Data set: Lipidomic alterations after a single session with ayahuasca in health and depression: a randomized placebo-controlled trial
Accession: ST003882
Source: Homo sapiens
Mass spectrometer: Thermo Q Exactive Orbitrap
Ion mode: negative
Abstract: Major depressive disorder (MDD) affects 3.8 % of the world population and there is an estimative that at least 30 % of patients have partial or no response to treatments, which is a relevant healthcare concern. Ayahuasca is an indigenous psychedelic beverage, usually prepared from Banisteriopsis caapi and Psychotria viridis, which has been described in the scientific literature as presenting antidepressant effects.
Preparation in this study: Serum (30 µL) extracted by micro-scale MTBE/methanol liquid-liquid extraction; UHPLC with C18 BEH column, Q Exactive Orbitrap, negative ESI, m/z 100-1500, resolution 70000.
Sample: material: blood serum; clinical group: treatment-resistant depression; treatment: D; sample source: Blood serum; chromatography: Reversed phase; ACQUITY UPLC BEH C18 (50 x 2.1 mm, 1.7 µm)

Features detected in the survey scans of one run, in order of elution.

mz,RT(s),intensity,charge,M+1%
717.462,551,2.5e5,-,-
224.993,551,2.5e5,-,-
640.266,551,2.3e5,-,-
787.596,551,1.8e5,-,-
448.997,551,1.8e5,-,-
301.011,551,1.7e5,-,-
356.965,551,1.4e5,-,-
239.093,551,1.4e5,-,-
676.292,551,3.1e5,-,-
287.045,551,2.5e5,-,-
579.535,551,2.4e5,-,-
345.156,551,2.4e5,-,-
301.166,551,1.7e5,-,-
519.349,551,1.6e5,-,-
509.316,551,1.5e5,-,-
155.108,551,1.5e5,-,-
642.262,551,1.2e5,-,-
525.309,552,3.0e5,-,-
586.334,552,3.0e5,-,-
637.305,552,2.7e5,-,-
603.307,552,2.5e5,-,-
793.567,552,2.2e5,-,-
698.329,552,2.1e5,-,-
767.286,552,1.9e5,-,-
256.946,552,1.8e5,-,-
687.309,552,1.8e5,-,-
510.354,553,1.8e5,-,-
226.145,553,1.5e5,-,-
113.061,553,1.3e5,-,-
434.860,554,2.0e5,-,-
461.240,554,1.3e5,-,-
217.108,554,1.2e5,-,-
217.014,554,4.4e5,-,-
495.344,554,3.2e5,-,-
126.905,554,1.8e5,-,-
200.174,555,1.9e5,-,-
217.017,555,1.6e5,-,-
141.024,555,1.3e5,-,-
673.348,556,1.4e5,-,-
123.902,556,1.3e5,-,-
571.314,556,9.6e4,-,-
471.291,556,2.3e5,-,-
127.040,556,1.7e5,-,-
465.254,557,2.5e5,3,98
216.917,557,1.9e5,-,-
391.305,557,1.4e5,-,-
173.082,557,1.4e5,-,-
562.288,557,1.4e5,-,-
227.129,557,1.2e5,-,-
642.542,558,2.0e5,-,-
694.248,558,1.7e5,-,-
466.282,558,1.7e5,-,-
180.067,558,1.5e5,-,-
597.349,558,1.4e5,-,-
183.005,558,1.4e5,-,-
527.323,558,1.3e5,-,-
255.124,558,1.3e5,-,-
283.191,558,1.2e5,-,-
126.987,558,1.1e5,-,-
692.337,558,9.6e4,-,-
228.045,559,2.6e5,-,-
375.203,559,1.8e5,-,-
229.144,559,1.4e5,-,-
264.946,559,1.4e5,-,-
241.181,559,1.3e5,-,-
298.247,559,1.3e5,-,-
127.076,559,1.1e5,-,-
315.181,559,1.0e5,-,-
203.030,559,2.8e5,-,-
387.203,559,2.2e5,-,-
423.384,559,1.8e5,-,-
361.187,559,1.6e5,-,-
486.311,559,1.5e5,-,-
216.004,559,1.3e5,-,-
137.027,560,4.1e5,-,-
203.092,560,9.5e4,-,-
473.279,561,1.7e5,-,-
285.207,561,1.5e5,-,-
116.929,561,1.2e5,-,-
221.999,561,1.0e5,-,-
248.080,561,1.6e5,-,-
361.012,561,1.4e5,-,-
301.078,561,1.3e5,-,-
387.330,561,1.3e5,-,-
204.026,561,1.2e5,-,-
465.034,562,1.9e5,-,-
687.308,562,1.4e5,-,-
158.989,562,1.3e5,-,-
465.047,563,2.2e5,-,-
854.592,563,1.8e5,-,-
215.129,563,1.8e5,-,-
521.277,563,1.5e5,-,-
558.304,563,1.4e5,-,-
690.365,563,1.1e5,-,-
359.208,563,1.1e5,-,-
460.331,563,1.0e5,-,-
465.263,564,3.6e5,-,-
216.989,564,2.0e5,-,-
637.306,564,1.7e5,-,-
132.868,564,1.6e5,-,-
389.182,564,1.5e5,-,-
681.302,564,1.5e5,-,-
369.301,564,1.4e5,-,-
490.873,564,1.1e5,-,-
313.238,564,1.0e5,-,-
213.015,564,1.7e5,-,-
428.915,564,1.6e5,-,-
479.374,564,1.6e5,-,-
123.902,564,1.3e5,-,-
341.196,564,1.2e5,-,-
345.228,564,1.1e5,-,-
484.265,564,1.1e5,-,-
157.050,565,1.8e5,-,-
141.062,565,1.3e5,-,-
163.040,565,1.2e5,-,-
153.092,565,1.2e5,-,-
229.144,565,1.1e5,-,-
137.027,566,4.0e5,-,-
453.297,566,3.2e5,-,-
134.865,566,1.9e5,-,-
803.263,566,1.8e5,-,-
224.023,566,1.7e5,-,-
264.946,566,1.6e5,-,-
100.934,566,1.4e5,-,-
287.114,566,1.1e5,-,-
329.233,566,9.2e4,-,-
155.108,566,1.6e5,-,-
459.261,566,1.5e5,-,-
256.946,566,1.4e5,-,-
168.030,566,1.3e5,-,-
141.092,566,1.2e5,-,-
445.243,566,1.1e5,-,-
141.011,567,2.6e5,-,-
354.014,567,1.6e5,-,-
619.325,567,1.2e5,-,-
489.268,567,9.1e4,-,-
336.964,568,1.5e5,-,-
494.899,568,1.4e5,-,-
363.042,568,1.4e5,-,-
252.979,568,1.3e5,-,-
614.984,568,1.1e5,-,-
169.017,569,1.3e5,-,-
345.192,569,1.1e5,-,-
516.935,569,1.0e5,-,-
189.979,569,1.0e5,-,-
113.061,569,1.7e5,-,-
259.155,569,1.5e5,-,-
673.348,570,1.3e5,-,-
116.080,570,1.2e5,-,-
245.997,570,8.7e4,-,-
276.931,571,1.3e5,-,-
173.082,571,1.3e5,-,-
127.040,571,1.3e5,-,-
344.999,571,1.2e5,-,-
269.013,571,1.2e5,-,-
219.999,571,1.2e5,-,-
301.166,571,1.2e5,-,-
371.171,572,1.3e5,-,-
471.291,572,1.7e5,-,-
371.208,572,1.5e5,-,-
268.902,572,1.4e5,-,-
687.309,572,1.3e5,-,-
301.011,572,1.2e5,-,-
314.915,572,1.2e5,-,-
487.290,572,1.2e5,-,-
490.873,572,1.2e5,-,-
186.114,573,1.6e5,-,-
225.113,573,1.5e5,-,-
642.542,573,1.3e5,-,-
178.095,573,1.2e5,-,-
457.245,573,9.6e4,-,-
174.992,574,2.3e5,-,-
216.919,574,1.9e5,-,-
677.291,574,1.3e5,-,-
159.103,574,1.2e5,-,-
189.980,574,1.1e5,-,-
209.004,574,9.7e4,-,-
217.090,574,1.5e5,-,-
285.271,574,1.4e5,-,-
289.129,574,1.2e5,-,-
141.092,574,1.2e5,-,-
765.341,574,1.2e5,-,-
134.865,574,1.2e5,-,-
145.087,574,1.0e5,-,-
127.076,575,1.2e5,-,-
149.009,575,1.1e5,-,-
221.999,575,1.0e5,-,-
369.301,575,9.6e4,-,-
309.032,575,9.0e4,-,-
216.004,576,1.0e5,-,-
484.265,576,8.9e4,-,-
243.160,577,1.6e5,-,-
343.176,577,1.5e5,-,-
418.913,577,1.3e5,-,-
453.395,577,1.3e5,-,-
183.005,577,1.2e5,-,-
156.005,577,1.1e5,-,-
341.196,577,1.1e5,-,-
141.024,577,1.1e5,-,-
287.912,577,1.0e5,-,-
